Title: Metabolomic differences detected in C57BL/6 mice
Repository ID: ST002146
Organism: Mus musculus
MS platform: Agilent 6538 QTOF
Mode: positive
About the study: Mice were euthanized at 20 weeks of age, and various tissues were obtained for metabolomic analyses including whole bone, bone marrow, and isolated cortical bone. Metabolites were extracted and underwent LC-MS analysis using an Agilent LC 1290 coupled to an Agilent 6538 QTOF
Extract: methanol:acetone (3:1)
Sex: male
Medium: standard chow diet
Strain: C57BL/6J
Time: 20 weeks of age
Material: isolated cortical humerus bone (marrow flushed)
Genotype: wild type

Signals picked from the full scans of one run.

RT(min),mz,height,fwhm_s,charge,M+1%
3.55,584.638,2.2e3,5,-,-
3.55,710.579,2.2e3,14,-,-
3.55,314.773,1.9e3,12,-,-
3.55,534.709,1.7e3,19,-,-
3.55,896.477,1.6e3,11,-,-
3.55,952.438,1.5e3,18,-,-
3.55,894.477,1.3e3,16,-,-
3.57,272.793,5.5e3,8,-,-
3.57,222.864,5.0e3,33,-,-
3.57,398.735,3.0e3,12,-,-
3.57,440.717,3.0e3,10,-,-
3.57,642.591,2.9e3,14,-,-
3.57,514.651,2.8e3,12,-,-
3.57,372.728,2.6e3,15,-,-
3.57,280.824,2.4e3,12,-,-
3.57,700.556,2.2e3,10,-,-
3.57,540.652,2.1e3,19,-,-
3.57,468.717,2.0e3,16,-,-
3.57,778.565,1.7e3,10,-,-
3.57,800.493,1.6e3,5,-,-
3.57,594.662,1.6e3,18,-,-
3.57,296.145,1.5e3,12,-,-
3.57,348.806,1.5e3,10,-,-
3.57,1112.325,1.4e3,15,-,-
3.57,654.619,1.3e3,11,-,-
3.57,744.526,1.3e3,7,-,-
3.57,1060.324,1.2e3,8,-,-
3.60,627.265,6.8e3,14,-,-
3.60,282.821,3.0e3,20,-,-
3.60,648.538,2.6e3,8,-,-
3.60,574.607,2.5e3,12,-,-
3.60,212.835,2.4e3,11,-,-
3.60,412.710,2.4e3,16,-,-
3.60,214.833,2.3e3,14,-,-
3.60,466.724,2.3e3,20,-,-
3.60,158.149,2.3e3,7,-,-
3.60,390.699,2.2e3,11,-,-
3.60,524.679,2.2e3,20,-,-
3.60,834.436,2.0e3,8,-,-
3.60,666.597,1.9e3,15,-,-
3.60,844.462,1.9e3,12,-,-
3.60,732.504,1.8e3,12,-,-
3.60,100.914,1.8e3,14,-,-
3.60,884.454,1.8e3,7,-,-
3.60,622.535,1.8e3,5,-,-
3.60,858.441,1.6e3,12,-,-
3.60,928.428,1.6e3,14,-,-
3.60,786.504,1.6e3,11,-,-
3.60,916.403,1.6e3,8,-,-
3.60,944.402,1.5e3,11,-,-
3.60,688.522,1.5e3,8,-,-
3.60,1078.301,1.5e3,8,-,-
3.60,1086.325,1.4e3,11,-,-
3.60,696.466,1.4e3,8,-,-
3.60,968.411,1.4e3,12,-,-
3.60,342.772,1.3e3,10,-,-
3.60,1102.301,1.2e3,18,-,-
3.60,920.396,1.2e3,8,-,-
3.60,592.383,1.2e3,11,-,-
3.62,288.765,5.3e3,14,-,-
3.62,270.792,4.4e3,14,-,-
3.62,430.685,3.4e3,11,-,-
3.62,446.665,2.5e3,10,-,-
3.62,572.608,2.5e3,12,-,-
3.62,448.660,2.4e3,11,-,-
3.62,516.649,2.4e3,11,-,-
3.62,472.663,2.4e3,15,-,-
3.62,432.686,2.2e3,10,-,-
3.62,690.522,2.2e3,10,-,-
3.62,474.661,2.1e3,12,-,-
3.62,396.737,2.1e3,19,-,-
3.62,530.623,2.1e3,12,-,-
3.62,806.438,2.0e3,8,-,-
3.62,832.440,2.0e3,12,-,-
3.62,812.384,2.0e3,7,-,-
3.62,706.497,1.9e3,7,-,-
3.62,838.381,1.9e3,7,-,-
3.62,646.538,1.9e3,11,-,-
3.62,558.630,1.9e3,10,-,-
3.62,330.748,1.8e3,8,-,-
3.62,634.559,1.8e3,8,-,-
3.62,774.485,1.8e3,11,-,-
3.62,488.644,1.8e3,12,-,-
3.62,842.466,1.8e3,16,-,-
3.62,748.478,1.7e3,11,-,-
3.62,656.569,1.7e3,10,-,-
3.62,698.551,1.7e3,16,-,-
3.62,714.525,1.6e3,11,-,-
3.62,618.585,1.6e3,8,-,-
3.62,614.586,1.6e3,18,-,-
3.62,526.673,1.6e3,14,-,-
3.62,338.779,1.6e3,10,-,-
3.62,340.779,1.5e3,12,-,-
3.62,976.353,1.4e3,7,-,-
3.62,902.420,1.4e3,11,-,-
3.62,1012.391,1.3e3,12,-,-
3.62,1042.345,1.3e3,7,-,-
3.62,1076.300,1.3e3,8,-,-
3.62,934.377,1.2e3,7,-,-
3.64,286.765,3.3e3,15,-,-
3.64,414.712,2.9e3,16,-,-
3.64,637.295,2.9e3,15,-,-
3.64,598.612,2.5e3,15,-,-
3.64,532.620,2.4e3,10,-,-
3.64,170.850,2.3e3,18,-,-
3.64,658.567,2.3e3,14,-,-
3.64,629.261,2.2e3,8,-,-
3.64,404.681,2.2e3,12,-,-
3.64,716.525,2.1e3,12,-,-
3.64,822.407,2.0e3,12,-,-
3.64,814.378,1.9e3,11,-,-
3.64,464.637,1.9e3,10,-,-
3.64,840.386,1.9e3,8,-,-
3.64,784.515,1.9e3,11,-,-
3.64,606.551,1.7e3,10,-,-
3.64,802.482,1.7e3,10,-,-
3.64,892.397,1.7e3,7,-,-
3.64,500.672,1.6e3,10,-,-
3.64,522.594,1.5e3,11,-,-
3.64,764.452,1.5e3,5,-,-
3.64,604.557,1.5e3,10,-,-
3.64,910.454,1.4e3,14,-,-
3.64,1176.231,1.4e3,8,-,-
3.64,968.411,1.4e3,12,-,-
3.64,1002.370,1.4e3,8,-,-
3.64,470.669,1.3e3,11,-,-
3.64,1070.344,1.2e3,12,-,-
3.64,788.456,1.2e3,10,-,-
3.66,365.100,3.0e3,11,-,-
3.66,416.704,2.8e3,14,-,-
3.66,290.760,2.6e3,15,-,-
3.66,1125.638,2.3e3,12,-,-
3.66,388.708,2.1e3,14,-,-
3.66,506.619,2.1e3,10,-,-
3.66,588.580,2.1e3,11,-,-
3.66,792.455,2.0e3,8,-,-
3.66,542.651,1.9e3,14,-,-
3.66,643.235,1.9e3,8,-,-
3.66,556.626,1.9e3,10,-,-
3.66,306.736,1.8e3,12,-,-
3.66,302.741,1.8e3,12,-,-
3.66,298.791,1.7e3,20,-,-
3.66,1034.316,1.7e3,8,-,-
3.66,356.749,1.7e3,16,-,-
3.66,874.424,1.7e3,14,-,-
3.66,668.592,1.6e3,19,-,-
3.66,672.545,1.6e3,14,-,-
3.66,848.415,1.6e3,8,-,-
3.66,462.638,1.5e3,8,-,-
3.66,728.547,1.5e3,8,-,-
3.66,476.747,1.5e3,29,-,-
3.66,860.440,1.5e3,14,-,-
3.66,740.536,1.5e3,12,-,-
3.66,768.535,1.4e3,14,-,-
3.66,992.332,1.4e3,10,-,-
3.66,1118.279,1.4e3,7,-,-
3.66,230.805,1.4e3,11,-,-
3.66,1092.277,1.4e3,7,-,-
3.66,900.420,1.4e3,11,-,-
3.66,626.612,1.4e3,12,-,-
3.66,564.572,1.3e3,8,-,-
3.66,854.491,1.2e3,12,-,-
3.66,1028.368,1.2e3,11,-,-
3.69,116.887,6.0e3,27,-,-
3.69,674.540,2.1e3,15,-,-
3.69,548.598,2.1e3,11,-,-
3.69,172.847,2.0e3,15,-,-
3.69,406.677,2.0e3,7,-,-
3.69,422.739,1.9e3,25,-,-
3.69,722.467,1.7e3,10,-,-
3.69,918.397,1.6e3,7,-,-
3.69,846.461,1.4e3,7,-,-
3.69,772.483,1.3e3,8,-,-
3.71,304.735,3.5e3,11,-,-
3.71,420.654,2.1e3,8,-,-
3.71,482.696,1.9e3,19,-,-
3.71,758.502,1.6e3,12,-,-
3.71,410.762,1.5e3,15,-,-
3.71,868.476,1.5e3,16,-,-
3.71,942.407,1.4e3,12,-,-
3.71,908.451,1.3e3,10,-,-
3.71,1020.422,1.3e3,8,-,-
3.71,736.576,1.3e3,7,-,-
3.71,1052.372,1.2e3,11,-,-
3.71,876.500,1.2e3,8,-,-
3.73,204.118,7.5e3,15,-,-
3.73,246.780,2.3e3,11,-,-
3.73,566.656,2.0e3,16,-,-
3.73,610.635,1.4e3,14,-,-
3.73,268.052,1.3e3,10,-,-
3.73,850.503,1.2e3,8,-,-
3.75,238.836,4.5e3,26,-,-
3.75,188.031,4.1e3,12,-,-
3.75,684.567,2.0e3,12,-,-
3.75,794.542,1.7e3,8,-,-
3.75,718.611,1.6e3,12,-,-
3.75,904.505,1.5e3,8,-,-
3.75,1096.351,1.4e3,10,-,-
3.75,826.491,1.2e3,8,-,-
3.75,746.615,1.2e3,7,-,-
3.78,424.737,2.8e3,26,-,-
3.78,243.177,2.7e3,14,-,-
3.78,592.662,1.9e3,11,-,-
3.78,280.818,1.8e3,14,-,-
3.78,324.028,1.7e3,11,-,-
3.78,820.543,1.6e3,12,-,-
3.78,828.572,1.5e3,14,-,-
3.78,852.492,1.4e3,10,-,-
3.78,402.815,1.3e3,18,-,-
3.78,225.985,1.3e3,7,-,-
3.78,936.456,1.2e3,11,-,-
3.80,594.340,4.0e3,12,2,60
3.80,224.862,3.7e3,30,-,-
3.80,1169.666,3.2e3,14,1,92
3.80,178.140,3.0e3,19,-,-
3.80,146.115,2.1e3,63,-,-
3.80,618.671,2.0e3,18,-,-
3.80,634.646,1.9e3,19,-,-
3.80,174.015,1.8e3,7,-,-
3.80,552.678,1.6e3,14,-,-
3.80,662.652,1.6e3,10,-,-
3.80,846.545,1.3e3,5,-,-
3.80,870.554,1.3e3,11,-,-
3.80,595.850,1.3e3,8,-,-
3.82,200.064,7.5e3,20,-,-
3.82,604.318,4.7e3,12,2,77
3.82,597.829,2.0e3,8,-,-
3.82,602.328,1.9e3,10,-,-
3.82,872.553,1.9e3,10,-,-
3.82,760.592,1.7e3,12,-,-
3.82,500.757,1.7e3,15,-,-
3.82,270.014,1.6e3,11,-,-
3.82,888.531,1.6e3,12,-,-
3.82,550.685,1.5e3,19,-,-
3.82,630.692,1.5e3,8,-,-
3.82,744.611,1.5e3,15,-,-
3.82,688.650,1.3e3,7,-,-
3.82,914.539,1.3e3,5,-,-
3.82,988.468,1.2e3,8,-,-
3.82,254.039,1.2e3,10,-,-
3.85,254.810,3.3e3,12,-,-
3.85,687.263,2.6e3,8,-,-
3.85,644.674,2.1e3,15,-,-
3.85,450.739,1.6e3,18,-,-
3.85,775.366,1.6e3,8,-,-
3.85,366.776,1.6e3,11,-,-
3.85,956.520,1.6e3,10,-,-
3.85,392.785,1.4e3,23,-,-
3.85,854.580,1.4e3,12,-,-
3.85,938.540,1.3e3,8,-,-
3.85,730.632,1.2e3,10,-,-
3.85,844.550,1.2e3,8,-,-
3.87,681.323,6.2e3,10,1,39
3.87,264.839,5.5e3,15,-,-
3.87,242.001,3.3e3,16,-,-
3.87,232.149,2.3e3,27,-,-
3.87,432.773,2.2e3,10,-,-
3.87,696.686,2.1e3,12,-,-
3.87,560.711,2.0e3,19,-,-
3.87,360.833,1.8e3,12,-,-
3.87,948.571,1.8e3,10,-,-
3.87,628.703,1.6e3,10,-,-
3.87,448.741,1.5e3,11,-,-
3.87,1124.440,1.3e3,11,-,-
3.87,802.571,1.3e3,11,-,-
3.87,710.663,1.3e3,10,-,-
3.87,364.781,1.2e3,18,-,-
3.87,886.529,1.2e3,10,-,-
3.89,184.089,5.2e3,18,-,-
3.89,697.292,3.9e3,8,-,-
3.89,671.292,3.8e3,14,-,-
3.89,434.765,2.6e3,20,-,-
3.89,636.733,2.2e3,10,-,-
3.89,570.745,1.9e3,15,-,-
3.89,882.583,1.9e3,11,-,-
3.89,612.725,1.8e3,15,-,-
3.89,636.409,1.8e3,5,-,-
3.89,728.640,1.8e3,11,-,-
3.89,484.785,1.8e3,12,-,-
3.89,492.719,1.8e3,10,-,-
3.89,964.550,1.6e3,11,-,-
3.89,880.581,1.6e3,11,-,-
3.89,738.663,1.6e3,12,-,-
3.89,974.579,1.5e3,12,-,-
3.89,906.592,1.5e3,11,-,-
3.89,814.596,1.4e3,12,-,-
3.89,918.623,1.4e3,8,-,-
3.89,702.629,1.4e3,11,-,-
3.89,558.712,1.3e3,7,-,-
3.89,716.739,1.2e3,8,-,-
3.91,266.840,3.1e3,22,-,-
3.91,754.638,2.1e3,18,-,-
3.91,620.758,2.1e3,8,-,-
3.91,602.695,2.0e3,14,-,-
3.91,274.870,1.8e3,14,-,-
3.91,452.824,1.8e3,11,-,-
3.91,586.716,1.8e3,11,-,-
3.91,400.821,1.7e3,12,-,-
3.91,864.609,1.7e3,14,-,-
3.91,1016.559,1.7e3,7,-,-
3.91,544.735,1.7e3,12,-,-
3.91,770.619,1.6e3,14,-,-
3.91,474.752,1.6e3,12,-,-
3.91,896.552,1.6e3,11,-,-
3.91,762.674,1.5e3,10,-,-
3.91,796.621,1.5e3,12,-,-
3.91,968.637,1.5e3,7,-,-
3.91,1050.509,1.5e3,12,-,-
3.91,824.622,1.4e3,8,-,-
3.91,690.741,1.4e3,7,-,-
3.91,510.784,1.4e3,11,-,-
3.91,202.175,1.4e3,19,-,-
3.91,980.518,1.3e3,11,-,-
3.91,655.349,1.3e3,7,-,-
3.91,1160.475,1.3e3,10,-,-
3.94,250.862,4.3e3,19,-,-
3.94,106.948,4.1e3,15,-,-
3.94,608.369,4.1e3,12,-,-
3.94,229.149,3.8e3,25,-,-
3.94,257.973,3.3e3,14,-,-
3.94,416.797,2.5e3,11,-,-
3.94,625.350,2.5e3,10,-,-
3.94,228.155,2.4e3,5,-,-
3.94,220.023,2.2e3,11,-,-
3.94,568.745,2.1e3,5,-,-
3.94,428.825,2.1e3,11,-,-
3.94,950.575,2.0e3,5,-,-
3.94,213.144,2.0e3,15,-,-
3.94,630.789,1.9e3,8,-,-
3.94,306.072,1.7e3,19,-,-
3.94,185.162,1.7e3,14,-,-
3.94,594.747,1.7e3,7,-,-
3.94,502.751,1.7e3,14,-,-
3.94,704.714,1.7e3,8,-,-
3.94,654.699,1.6e3,12,-,-
3.94,922.568,1.6e3,11,-,-
3.94,610.730,1.5e3,10,-,-
3.94,376.808,1.5e3,14,-,-
3.94,984.609,1.5e3,7,-,-
3.94,856.666,1.3e3,10,-,-
3.94,218.170,1.3e3,5,-,-
3.94,942.632,1.2e3,10,-,-
3.94,1058.534,1.2e3,10,-,-
3.94,934.589,1.2e3,10,-,-
3.94,1042.564,1.2e3,5,-,-
3.96,234.891,6.9e3,16,-,-
3.96,240.834,3.7e3,29,-,-
3.96,139.910,2.9e3,11,-,-
3.96,158.959,2.7e3,14,-,-
3.96,442.800,2.6e3,11,-,-
3.96,444.793,2.6e3,14,-,-
3.96,418.794,2.5e3,18,-,-
3.96,764.673,2.3e3,11,-,-
3.96,706.718,2.2e3,5,-,-
3.96,848.633,1.9e3,11,-,-
3.96,460.770,1.8e3,16,-,-
3.96,552.768,1.7e3,10,-,-
3.96,1026.588,1.7e3,7,-,-
3.96,874.641,1.7e3,10,-,-
3.96,916.618,1.6e3,8,-,-
3.96,123.939,1.5e3,10,-,-
3.96,774.698,1.5e3,11,-,-
3.96,678.711,1.5e3,11,-,-
3.96,832.651,1.5e3,12,-,-
3.96,990.551,1.5e3,8,-,-
3.96,1000.589,1.5e3,5,-,-
3.96,900.646,1.4e3,10,-,-
3.96,1008.530,1.4e3,11,-,-
3.96,966.542,1.4e3,14,-,-
3.96,958.600,1.3e3,8,-,-
3.96,838.603,1.3e3,11,-,-
3.96,866.610,1.3e3,8,-,-
3.98,626.333,6.4e3,16,2,95
3.98,426.825,3.2e3,14,-,-
3.98,436.856,2.8e3,10,-,-
3.98,368.864,2.7e3,15,-,-
3.98,158.092,2.4e3,45,-,-
3.98,124.920,2.3e3,15,-,-
3.98,190.908,2.0e3,10,-,-
3.98,670.680,1.9e3,18,-,-
3.98,328.053,1.8e3,7,-,-
3.98,858.665,1.7e3,8,-,-
3.98,748.697,1.7e3,11,-,-
3.98,468.807,1.6e3,10,-,-
3.98,486.778,1.5e3,15,-,-
3.98,680.714,1.4e3,8,-,-
4.00,283.043,3.1e3,11,-,-
4.00,624.341,2.9e3,11,2,89
4.00,244.148,2.3e3,25,-,-
4.00,625.846,1.8e3,16,-,-
4.00,296.289,1.5e3,23,-,-
4.03,616.355,6.6e3,14,2,61
4.03,304.116,2.3e3,8,-,-
4.03,608.866,2.2e3,12,-,-
4.03,292.208,2.1e3,15,-,-
4.03,644.347,1.6e3,10,-,-
4.05,116.106,4.9e3,23,-,-
4.05,608.875,3.4e3,12,-,-
4.05,301.870,2.5e3,12,-,-
4.05,1213.694,2.3e3,14,1,89
